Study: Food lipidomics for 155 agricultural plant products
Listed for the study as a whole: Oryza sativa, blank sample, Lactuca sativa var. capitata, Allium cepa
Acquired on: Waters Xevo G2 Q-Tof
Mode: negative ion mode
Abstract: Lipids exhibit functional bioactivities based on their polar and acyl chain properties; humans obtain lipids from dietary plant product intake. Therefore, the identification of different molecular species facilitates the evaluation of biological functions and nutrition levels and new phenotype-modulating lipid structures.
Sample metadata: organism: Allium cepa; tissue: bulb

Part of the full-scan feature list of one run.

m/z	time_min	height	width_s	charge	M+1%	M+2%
696.4628	8.55	3.0e2	2	1	71	-
195.8112	8.55	5.7e2	1	-	-	-
672.4729	8.55	3.5e2	2	-	-	-
101.9332	8.55	3.4e2	3	-	-	-
694.4528	8.55	2.0e2	3	-	-	-
182.8410	8.56	3.4e2	2	-	-	-
187.9396	8.56	1.8e2	3	-	-	-
698.4962	8.57	3.5e2	2	-	-	-
106.0433	8.57	2.8e2	1	-	-	-
182.8388	8.57	2.2e2	2	-	-	-
120.0591	8.58	3.5e2	2	-	-	-
106.0407	8.58	2.8e2	1	-	-	-
123.0576	8.59	2.9e2	4	-	-	-
219.8425	8.59	6.8e2	2	-	-	-
136.0503	8.60	3.0e2	3	-	-	-
188.8562	8.60	2.8e2	2	-	-	-
697.4759	8.61	6.0e2	2	-	-	-
124.0543	8.61	2.4e2	2	-	-	-
789.4060	8.61	2.2e2	2	-	-	-
672.4593	8.61	2.8e2	3	-	-	-
692.4403	8.62	5.5e2	2	-	-	-
221.8415	8.62	5.2e2	2	-	-	-
696.4663	8.62	2.4e2	4	-	-	-
137.0288	8.62	1.8e2	2	-	-	-
142.8808	8.63	2.1e2	2	-	-	-
146.8772	8.63	2.0e2	4	-	-	-
693.4459	8.63	5.6e2	6	-	-	-
320.7194	8.63	3.4e2	6	-	-	-
485.2798	8.63	3.4e2	3	-	-	-
322.7176	8.64	4.8e2	8	-	-	-
144.8792	8.64	4.7e2	3	-	-	-
137.0096	8.64	2.9e2	2	-	-	-
162.8415	8.66	2.1e2	2	-	-	-
134.0379	8.66	1.8e2	3	-	-	-
123.0563	8.66	1.8e2	4	-	-	-
106.0424	8.67	4.8e2	1	-	-	-
691.4187	8.67	3.6e2	3	-	-	-
127.0496	8.67	2.2e2	2	-	-	-
124.0567	8.68	1.8e2	3	-	-	-
197.8094	8.69	5.1e2	3	-	-	-
136.0513	8.69	2.4e2	5	-	-	-
322.7128	8.69	3.7e2	5	-	-	-
195.8147	8.69	2.1e2	2	-	-	-
698.4807	8.69	2.0e2	2	-	-	-
219.8472	8.69	6.2e2	3	-	-	-
670.4489	8.69	5.1e2	4	-	-	-
673.4642	8.69	2.9e2	3	-	-	-
692.4347	8.69	2.5e2	4	-	-	-
324.7127	8.69	2.3e2	2	-	-	-
106.0420	8.70	3.9e2	2	-	-	-
693.4558	8.71	5.5e2	2	-	-	-
142.8841	8.71	2.8e2	5	-	-	-
320.7178	8.72	4.2e2	5	-	-	-
146.9680	8.72	2.2e2	4	-	-	-
139.0086	8.73	3.2e2	3	-	-	-
695.4659	8.73	6.3e2	5	-	-	-
697.4784	8.73	3.9e2	7	-	-	-
789.4066	8.73	2.9e2	3	-	-	-
767.4264	8.73	2.5e2	3	-	-	-
144.8830	8.74	5.0e2	3	-	-	-
286.7509	8.74	2.3e2	3	-	-	-
694.4527	8.75	4.6e2	1	-	-	-
261.8930	8.76	1.9e2	2	-	-	-
617.6198	8.76	2.9e2	3	-	-	-
694.4368	8.77	4.3e2	1	-	-	-
732.4398	8.77	4.7e2	2	-	-	-
134.0352	8.77	2.9e2	5	-	-	-
187.9465	8.78	2.0e2	3	-	-	-
182.8365	8.78	3.0e2	2	-	-	-
199.8036	8.78	2.9e2	2	-	-	-
697.4802	8.79	2.9e2	2	-	-	-
320.7135	8.79	5.5e2	2	-	-	-
121.0374	8.79	3.2e2	2	-	-	-
693.4468	8.79	5.2e2	3	-	-	-
673.4671	8.79	2.3e2	2	-	-	-
136.0525	8.80	4.3e2	1	-	-	-
144.8836	8.81	4.6e2	5	-	-	-
102.9350	8.81	2.6e2	2	-	-	-
791.3940	8.81	2.4e2	3	-	-	-
195.8090	8.81	6.3e2	2	-	-	-
691.4392	8.81	4.7e2	6	-	-	-
101.9320	8.82	3.0e2	1	-	-	-
124.0489	8.82	2.7e2	2	-	-	-
146.9667	8.82	1.9e2	2	-	-	-
197.8083	8.82	6.0e2	3	-	-	-
672.4725	8.82	3.7e2	3	-	-	-
674.4885	8.82	2.3e2	2	-	-	-
255.8237	8.83	2.6e2	2	-	-	-
257.8241	8.83	2.3e2	3	-	-	-
767.4029	8.83	1.8e2	3	-	-	-
162.8408	8.83	2.1e2	3	-	-	-
692.4344	8.84	4.0e2	3	-	-	-
695.4632	8.84	4.4e2	4	-	-	-
142.8831	8.84	2.8e2	2	-	-	-
670.4509	8.84	5.3e2	13	-	-	-
152.0521	8.85	3.2e2	2	-	-	-
226.9049	8.85	2.5e2	3	-	-	-
144.8843	8.85	3.2e2	3	-	-	-
673.4647	8.85	2.1e2	2	-	-	-
195.8103	8.86	4.8e2	3	-	-	-
136.0555	8.86	2.6e2	2	-	-	-
870.6190	8.86	2.5e2	2	-	-	-
123.0557	8.86	2.3e2	1	-	-	-
138.0242	8.86	1.8e2	3	-	-	-
139.0088	8.87	2.3e2	3	-	-	-
148.0497	8.87	3.5e2	2	-	-	-
157.9309	8.87	2.4e2	3	-	-	-
124.0545	8.87	2.3e2	2	-	-	-
120.0582	8.88	1.8e2	2	-	-	-
485.2789	8.89	3.1e2	3	-	-	-
219.8447	8.89	4.1e2	2	-	-	-
231.9293	8.89	3.3e2	2	-	-	-
697.4723	8.89	4.7e2	5	-	-	-
144.8818	8.90	4.5e2	7	-	-	-
756.4366	8.90	4.0e2	2	-	-	-
101.9339	8.90	3.0e2	2	-	-	-
148.0538	8.90	1.9e2	2	-	-	-
695.4488	8.90	2.8e2	2	-	-	-
107.0258	8.90	1.9e2	2	-	-	-
136.0555	8.91	1.8e2	2	-	-	-
754.4219	8.91	5.2e2	1	-	-	-
693.4468	8.91	4.0e2	2	-	-	-
257.8159	8.91	2.7e2	2	-	-	-
134.0391	8.91	2.7e2	3	-	-	-
672.4661	8.92	4.1e2	2	-	-	-
201.9584	8.92	2.1e2	2	-	-	-
219.8492	8.93	4.2e2	3	-	-	-
187.9413	8.93	3.9e2	1	-	-	-
106.0439	8.94	2.8e2	3	-	-	-
106.0397	8.94	3.8e2	2	-	-	-
146.9642	8.94	3.4e2	4	-	-	-
324.7146	8.94	2.4e2	1	-	-	-
134.0343	8.95	1.8e2	2	-	-	-
219.8466	8.95	4.7e2	2	-	-	-
240.8654	8.95	1.8e2	3	-	-	-
195.8092	8.96	5.3e2	2	-	-	-
141.9385	8.96	1.9e2	2	-	-	-
226.9002	8.96	1.8e2	3	-	-	-
197.8112	8.97	4.2e2	3	-	-	-
142.8834	8.97	3.7e2	6	-	-	-
221.8443	8.97	3.3e2	6	-	-	-
693.4357	8.97	5.5e2	3	-	-	-
124.0506	8.97	3.4e2	1	-	-	-
219.8441	8.98	4.7e2	3	-	-	-
231.9353	8.98	2.0e2	4	-	-	-
162.8434	8.99	2.5e2	4	-	-	-
123.0583	8.99	3.5e2	2	-	-	-
130.0401	8.99	3.2e2	2	-	-	-
195.8129	8.99	4.6e2	4	-	-	-
159.9772	9.00	1.9e2	2	-	-	-
219.8485	9.01	6.6e2	3	-	-	-
182.8396	9.02	2.1e2	3	-	-	-
485.2820	9.03	2.4e2	2	-	-	-
113.0018	9.03	2.3e2	2	-	-	-
139.0084	9.03	2.0e2	2	-	-	-
109.0372	9.04	5.0e2	2	-	-	-
697.4867	9.04	2.5e2	2	-	-	-
199.8059	9.04	3.9e2	2	-	-	-
255.8248	9.04	2.1e2	4	-	-	-
144.8829	9.05	4.4e2	5	-	-	-
693.4396	9.05	6.4e2	3	-	-	-
322.7159	9.05	4.8e2	5	-	-	-
162.8424	9.05	2.9e2	2	-	-	-
122.0373	9.05	2.2e2	3	-	-	-
101.9328	9.05	2.4e2	2	-	-	-
226.8975	9.05	2.2e2	3	-	-	-
123.0568	9.06	3.0e2	4	-	-	-
257.8230	9.07	2.7e2	3	-	-	-
697.4705	9.07	4.3e2	2	-	-	-
124.0531	9.07	2.8e2	1	-	-	-
182.8360	9.08	3.8e2	1	-	-	-
106.0441	9.08	3.0e2	2	-	-	-
160.8441	9.08	2.5e2	2	-	-	-
146.8800	9.08	2.2e2	1	-	-	-
197.8097	9.08	6.2e2	3	-	-	-
695.4625	9.08	4.6e2	16	-	-	-
195.8152	9.09	4.9e2	2	-	-	-
322.7149	9.09	3.2e2	3	-	-	-
485.2801	9.10	3.2e2	1	-	-	-
148.0483	9.10	2.9e2	1	-	-	-
691.4312	9.11	3.7e2	2	-	-	-
320.7156	9.11	4.2e2	4	-	-	-
767.4172	9.12	3.6e2	2	-	-	-
694.4598	9.12	3.4e2	1	-	-	-
142.8845	9.12	2.7e2	5	-	-	-
219.8475	9.12	4.9e2	3	-	-	-
144.9245	9.12	2.1e2	3	-	-	-
231.9245	9.13	2.2e2	2	-	-	-
697.4728	9.13	3.2e2	3	-	-	-
101.9356	9.13	2.5e2	2	-	-	-
199.8062	9.13	3.0e2	2	-	-	-
216.9099	9.14	3.6e2	2	-	-	-
130.0397	9.14	1.9e2	2	-	-	-
693.4502	9.14	6.0e2	4	-	-	-
673.4834	9.14	2.9e2	1	-	-	-
767.4247	9.15	2.4e2	2	-	-	-
137.0318	9.15	1.8e2	1	-	-	-
691.4305	9.16	5.3e2	1	-	-	-
182.8386	9.16	3.1e2	2	-	-	-
195.8097	9.17	4.1e2	7	-	-	-
322.7131	9.17	5.2e2	2	-	-	-
320.7118	9.17	5.2e2	2	-	-	-
324.7175	9.18	2.0e2	3	-	-	-
123.0579	9.18	1.9e2	1	-	-	-
672.4672	9.18	5.6e2	1	-	-	-
159.9734	9.18	5.1e2	2	-	-	-
101.9368	9.18	2.6e2	1	-	-	-
187.9412	9.18	1.9e2	2	-	-	-
691.4429	9.19	3.6e2	2	-	-	-
123.0549	9.19	1.8e2	2	-	-	-
136.0530	9.20	4.2e2	1	-	-	-
695.4599	9.20	3.7e2	2	-	-	-
789.4106	9.20	1.8e2	3	-	-	-
101.9327	9.20	2.8e2	1	-	-	-
197.8108	9.21	5.6e2	5	-	-	-
320.7184	9.21	5.1e2	3	-	-	-
106.0411	9.21	2.6e2	3	-	-	-
219.8472	9.21	2.6e2	2	-	-	-
767.4177	9.21	1.9e2	1	-	-	-
221.8394	9.22	2.3e2	2	-	-	-
174.9533	9.23	3.7e2	1	-	-	-
146.9659	9.23	2.0e2	2	-	-	-
430.6336	9.23	3.4e2	2	-	-	-
428.6308	9.23	3.4e2	2	-	-	-
670.4543	9.23	5.6e2	9	-	-	-
142.8810	9.23	3.2e2	6	-	-	-
199.8067	9.23	3.1e2	2	-	-	-
696.4659	9.23	2.9e2	3	-	-	-
255.8266	9.23	2.3e2	1	-	-	-
324.9656	9.23	1.8e2	2	-	-	-
195.8126	9.24	5.7e2	3	-	-	-
231.9249	9.24	3.3e2	2	-	-	-
692.4479	9.24	2.1e2	1	-	-	-
322.7155	9.25	3.7e2	1	-	-	-
187.9434	9.25	3.5e2	2	-	-	-
124.0530	9.25	2.3e2	4	-	-	-
691.4331	9.25	5.2e2	5	-	-	-
320.7104	9.25	4.6e2	4	-	-	-
148.0502	9.25	2.6e2	1	-	-	-
197.8077	9.26	5.7e2	2	-	-	-
697.4860	9.26	3.2e2	3	-	-	-
693.4413	9.26	6.7e2	3	-	-	-
144.8834	9.27	5.4e2	2	-	-	-
697.4778	9.27	3.2e2	5	-	-	-
257.8167	9.27	2.5e2	1	-	-	-
672.4769	9.28	2.8e2	2	-	-	-
670.4579	9.28	5.9e2	4	-	-	-
127.0505	9.28	2.2e2	3	-	-	-
756.4395	9.28	2.1e2	2	-	-	-
144.8778	9.31	4.8e2	4	-	-	-
195.8075	9.32	3.8e2	1	-	-	-
673.4720	9.32	2.1e2	2	-	-	-
136.0539	9.32	1.8e2	2	-	-	-
146.9650	9.32	3.0e2	2	-	-	-
142.8818	9.33	4.1e2	2	-	-	-
694.4629	9.33	2.0e2	4	-	-	-
255.8208	9.33	2.6e2	1	-	-	-
219.8393	9.33	1.9e2	3	-	-	-
221.8467	9.33	3.5e2	3	-	-	-
692.4351	9.33	2.3e2	4	-	-	-
672.4687	9.34	3.5e2	6	-	-	-
696.4760	9.34	2.5e2	3	-	-	-
698.4837	9.34	3.8e2	3	-	-	-
146.9688	9.35	2.6e2	2	-	-	-
195.8126	9.36	4.9e2	2	-	-	-
136.0477	9.36	2.5e2	2	-	-	-
106.0426	9.37	3.5e2	2	-	-	-
255.8259	9.37	1.9e2	2	-	-	-
124.0539	9.37	4.7e2	2	-	-	-
137.0321	9.37	2.3e2	4	-	-	-
257.8178	9.37	1.8e2	3	-	-	-
134.0359	9.37	4.3e2	2	-	-	-
377.2731	9.37	4.1e2	2	-	-	-
671.4625	9.38	5.8e2	2	-	-	-
199.8046	9.38	3.8e2	3	-	-	-
197.8056	9.38	5.6e2	3	-	-	-
195.8090	9.39	5.0e2	4	-	-	-
693.4500	9.39	4.8e2	8	-	-	-
159.9787	9.39	2.3e2	3	-	-	-
219.8443	9.39	6.3e2	5	-	-	-
485.2976	9.39	1.8e2	2	-	-	-
320.7172	9.41	5.5e2	3	-	-	-
199.8065	9.41	3.0e2	2	-	-	-
673.4845	9.41	2.4e2	3	-	-	-
767.4019	9.42	2.7e2	2	-	-	-
162.8404	9.42	1.9e2	2	-	-	-
694.4500	9.42	2.7e2	1	-	-	-
101.9329	9.42	2.2e2	1	-	-	-
691.4414	9.43	4.3e2	2	-	-	-
142.8840	9.43	2.9e2	2	-	-	-
870.6209	9.43	1.8e2	3	-	-	-
842.5776	9.43	6.2e2	1	-	-	-
150.0651	9.44	2.7e2	2	-	-	-
322.7093	9.44	4.8e2	1	-	-	-
697.5067	9.44	1.9e2	2	-	-	-
146.9644	9.44	2.0e2	3	-	-	-
148.0507	9.44	1.9e2	3	-	-	-
144.8834	9.45	5.9e2	1	-	-	-
691.4292	9.45	4.2e2	2	-	-	-
430.6337	9.45	3.1e2	1	-	-	-
134.0379	9.45	4.4e2	3	-	-	-
123.0594	9.45	2.6e2	4	-	-	-
162.8949	9.45	1.9e2	2	-	-	-
159.9750	9.46	2.8e2	2	-	-	-
754.4390	9.46	2.1e2	2	-	-	-
695.4672	9.47	3.2e2	2	-	-	-
692.4364	9.47	2.1e2	3	-	-	-
134.8925	9.47	3.1e2	2	-	-	-
692.4445	9.47	2.1e2	2	-	-	-
318.7199	9.47	1.8e2	5	-	-	-
671.4707	9.48	6.7e2	4	-	-	-
697.4843	9.48	3.4e2	1	-	-	-
322.7128	9.49	4.5e2	3	-	-	-
136.0499	9.49	1.8e2	2	-	-	-
219.8417	9.49	4.2e2	2	-	-	-
324.7149	9.49	3.0e2	2	-	-	-
670.4583	9.49	5.6e2	2	-	-	-
691.4415	9.49	3.6e2	2	-	-	-
485.2786	9.49	3.2e2	2	-	-	-
142.8827	9.50	3.5e2	3	-	-	-
142.8786	9.50	2.6e2	4	-	-	-
698.4807	9.50	2.1e2	1	-	-	-
695.4699	9.52	4.4e2	2	-	-	-
320.7172	9.52	4.0e2	5	-	-	-
123.0590	9.52	2.4e2	2	-	-	-
673.4761	9.52	1.9e2	4	-	-	-
255.8218	9.53	1.9e2	3	-	-	-
673.4896	9.53	1.8e2	2	-	-	-
694.4515	9.53	1.9e2	3	-	-	-
142.8815	9.55	2.7e2	2	-	-	-
216.9064	9.55	1.9e2	2	-	-	-
221.8409	9.56	2.6e2	3	-	-	-
110.0326	9.56	2.2e2	2	-	-	-
219.8495	9.57	3.3e2	2	-	-	-
127.0533	9.57	3.1e2	2	-	-	-
101.9355	9.57	2.7e2	2	-	-	-
146.9654	9.59	3.0e2	3	-	-	-
134.0364	9.59	2.2e2	4	-	-	-
142.8833	9.60	4.4e2	4	-	-	-
219.8479	9.60	4.4e2	3	-	-	-
144.8841	9.60	2.6e2	3	-	-	-
127.0487	9.60	1.9e2	2	-	-	-
673.4787	9.60	1.9e2	2	-	-	-
106.0397	9.61	3.9e2	1	-	-	-
199.8059	9.61	2.8e2	2	-	-	-
134.0333	9.61	2.0e2	3	-	-	-
110.0420	9.61	2.0e2	3	-	-	-
691.4253	9.62	5.4e2	3	-	-	-
196.8858	9.62	2.6e2	2	-	-	-
195.8079	9.62	5.5e2	2	-	-	-
144.8805	9.62	4.9e2	4	-	-	-
122.0347	9.62	1.9e2	2	-	-	-
221.8442	9.63	3.0e2	1	-	-	-
697.4682	9.63	2.9e2	2	-	-	-
672.4639	9.63	5.0e2	1	-	-	-
157.9309	9.63	4.0e2	2	-	-	-
124.0507	9.64	4.0e2	4	-	-	-
110.0375	9.64	3.0e2	2	-	-	-
199.8018	9.64	2.4e2	1	-	-	-
671.4602	9.64	6.4e2	2	-	-	-
693.4646	9.64	3.8e2	2	-	-	-
692.4254	9.64	2.6e2	2	-	-	-
199.8083	9.65	3.0e2	1	-	-	-
695.4712	9.65	6.2e2	3	-	-	-
691.4360	9.65	6.1e2	2	-	-	-
221.8400	9.65	2.8e2	2	-	-	-
187.9463	9.66	2.1e2	2	-	-	-
231.9294	9.67	3.3e2	2	-	-	-
673.4823	9.67	2.8e2	3	-	-	-
106.0404	9.67	2.8e2	5	-	-	-
492.1068	9.67	1.8e2	2	-	-	-
671.4632	9.67	6.0e2	2	-	-	-
697.4806	9.67	2.6e2	2	-	-	-
322.7197	9.68	3.3e2	2	-	-	-
127.0513	9.68	2.5e2	2	-	-	-
691.4300	9.68	4.4e2	2	-	-	-
693.4504	9.69	5.8e2	2	-	-	-
697.4695	9.69	3.3e2	1	-	-	-
324.7162	9.69	3.7e2	4	-	-	-
146.9680	9.69	2.5e2	4	-	-	-
485.2845	9.69	2.3e2	3	-	-	-
130.0430	9.70	2.3e2	2	-	-	-
199.8031	9.70	2.2e2	1	-	-	-
101.9352	9.70	1.9e2	2	-	-	-
219.8501	9.71	3.4e2	3	-	-	-
148.0518	9.71	2.1e2	2	-	-	-
182.8362	9.71	2.0e2	2	-	-	-
197.8059	9.72	5.1e2	3	-	-	-
221.8417	9.72	2.8e2	2	-	-	-
692.4373	9.72	2.7e2	2	-	-	-
257.8230	9.72	2.6e2	2	-	-	-
123.0585	9.72	2.9e2	3	-	-	-
187.9425	9.72	2.5e2	3	-	-	-
107.0256	9.72	1.8e2	2	-	-	-
670.4492	9.73	6.1e2	4	-	-	-
150.0653	9.73	2.7e2	2	-	-	-
195.8123	9.73	5.6e2	2	-	-	-
255.8242	9.73	2.3e2	3	-	-	-
696.4762	9.73	1.8e2	3	-	-	-
692.4444	9.74	3.2e2	1	-	-	-
